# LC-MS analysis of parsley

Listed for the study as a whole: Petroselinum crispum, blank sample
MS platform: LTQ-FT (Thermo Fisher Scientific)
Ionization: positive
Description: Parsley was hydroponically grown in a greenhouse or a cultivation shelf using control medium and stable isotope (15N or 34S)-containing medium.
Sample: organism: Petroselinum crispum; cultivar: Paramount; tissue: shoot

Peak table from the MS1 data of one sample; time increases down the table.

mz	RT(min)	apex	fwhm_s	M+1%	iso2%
624.324	41.27	2.8e4	15	-	-
445.145	41.27	2.8e4	19	-	-
493.226	41.27	2.7e4	15	-	-
756.404	41.33	1.8e5	18	-	-
486.291	41.33	5.4e4	15	-	-
615.266	41.33	4.3e4	15	-	-
404.155	41.33	3.8e4	15	-	-
369.117	41.33	3.6e4	18	-	-
633.276	41.33	3.4e4	15	-	-
479.188	41.33	2.7e4	15	-	-
894.358	41.33	2.6e4	19	-	-
340.160	41.40	7.3e4	22	13	-
717.263	41.40	6.1e4	15	-	-
521.259	41.40	6.0e4	34	-	-
699.250	41.40	5.9e4	15	-	-
499.237	41.40	4.0e4	15	-	-
406.244	41.40	3.0e4	27	-	-
438.270	41.40	1.8e4	15	-	-
607.203	41.47	8.8e4	22	-	-
566.281	41.47	7.3e4	19	-	-
395.097	41.47	6.0e4	19	-	-
642.241	41.47	5.0e4	33	-	-
500.236	41.47	3.3e4	26	-	-
305.123	41.47	2.4e4	22	-	-
331.175	41.47	2.2e4	32	-	-
451.064	41.47	2.1e4	15	-	-
843.220	41.52	1.5e5	15	40	-
548.364	41.52	9.6e4	19	-	-
616.262	41.52	9.4e4	19	-	-
541.263	41.52	6.1e4	15	-	-
410.202	41.52	4.2e4	22	25	-
393.175	41.52	3.8e4	18	-	-
492.244	41.52	3.7e4	22	-	-
892.342	41.52	2.5e4	18	-	-
436.218	41.58	1.5e5	22	25	-
783.161	41.58	1.4e5	22	29	-
608.218	41.58	1.2e5	22	-	-
450.197	41.58	6.5e4	26	-	-
346.150	41.58	3.6e4	17	-	-
462.232	41.58	3.1e4	18	-	-
462.160	41.58	2.3e4	17	-	-
724.360	41.58	1.9e4	14	-	-
386.274	41.65	1.3e5	17	22	-
379.175	41.65	8.9e4	24	-	-
344.134	41.65	6.1e4	24	-	-
441.233	41.65	5.0e4	22	-	-
363.198	41.65	2.5e4	17	-	-
385.186	41.70	1.9e5	17	15	-
896.413	41.70	5.4e4	13	-	-
354.212	41.70	3.6e4	13	-	-
416.249	41.70	3.0e4	20	-	-
477.187	41.70	2.9e4	13	-	-
495.150	41.76	1.6e5	18	-	-
397.189	41.76	1.6e5	18	16	-
453.155	41.76	1.1e5	18	-	-
295.102	41.76	9.0e4	22	-	-
437.184	41.76	5.5e4	15	-	-
513.161	41.76	3.6e4	15	-	-
626.302	41.76	1.6e4	13	-	-
530.186	41.80	1.4e5	18	-	-
326.181	41.80	7.5e4	19	-	-
425.145	41.80	5.5e4	19	-	-
650.324	41.80	5.2e4	10	-	-
624.381	41.80	2.6e4	22	-	-
500.230	41.80	1.8e4	26	-	-
339.105	41.86	1.6e5	19	-	-
459.280	41.86	8.3e4	19	-	-
465.139	41.86	8.0e4	19	-	-
482.165	41.86	4.0e4	19	-	-
511.240	41.86	3.8e4	37	-	-
552.231	41.86	3.5e4	16	-	-
356.133	41.86	3.2e4	19	-	-
441.104	41.86	3.2e4	19	-	-
441.197	41.86	2.9e4	16	-	-
403.159	41.86	2.5e4	16	-	-
463.125	41.86	1.8e4	19	-	-
508.269	41.86	1.6e4	41	-	-
542.259	41.95	1.7e5	21	-	-
363.180	41.95	1.5e5	21	-	-
350.217	41.95	1.1e5	16	-	-
506.164	41.95	5.6e4	23	42	-
345.169	41.95	5.4e4	17	-	-
498.255	41.95	4.4e4	26	-	-
336.202	41.95	3.4e4	19	-	-
484.275	42.02	1.2e5	21	20	-
347.170	42.02	1.2e5	25	-	-
647.218	42.02	7.5e4	21	-	-
418.246	42.02	4.9e4	21	-	-
472.275	42.02	3.1e4	16	-	-
429.175	42.02	2.6e4	25	-	-
364.199	42.02	2.4e4	21	-	-
452.214	42.02	1.7e4	20	-	-
412.217	42.08	1.1e5	25	-	-
538.286	42.08	7.5e4	26	-	-
521.130	42.08	5.2e4	12	-	-
359.170	42.08	4.4e4	26	-	-
700.207	42.08	3.8e4	16	-	-
406.170	42.08	3.3e4	40	-	-
483.202	42.15	1.9e5	16	26	12
387.202	42.15	1.5e5	20	17	-
